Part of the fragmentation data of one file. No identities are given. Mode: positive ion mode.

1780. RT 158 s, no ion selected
+++ 30-100% | 601.5000

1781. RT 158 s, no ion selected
+++ 30-100% | 599.5000

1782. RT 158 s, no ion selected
+++ 30-100% | 597.5000

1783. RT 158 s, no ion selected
+++ 30-100% | 577.5000

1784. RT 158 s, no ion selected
+++ 30-100% | 575.5000

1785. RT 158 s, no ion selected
+++ 30-100% | 551.5000

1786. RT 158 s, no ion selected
+++ 30-100% | 549.5000

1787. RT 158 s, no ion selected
+++ 30-100% | 184.1000

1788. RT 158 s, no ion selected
+++ 30-100% | 184.1000

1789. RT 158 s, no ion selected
+++ 30-100% | 184.1000

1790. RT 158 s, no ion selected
+++ 30-100% | 184.1000

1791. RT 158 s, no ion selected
+++ 30-100% | 184.1000

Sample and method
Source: Mus musculus
Mass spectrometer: Agilent 6460 QQQ
Study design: Mouse liver metabolites were mixed with condensates of the MED1 low-complexity domain and phage lambda RNA. Input, aqueous and condensate phases were compared to quantify phospholipid enrichment using isotope-labelled standards. Subsets varied the timing of metabolite addition and the heat step.
Sample: extract: no heat step; method: standard dilution 1 in 20; material: liver metabolite extract with MED1 condensates; metabolite timing: added before incubation; fraction: condensate; treatment: MED1 low-complexity domain with 150 nM RNA
Study: Biomolecular condensates create phospholipid-enriched microenvironments (Part 6)
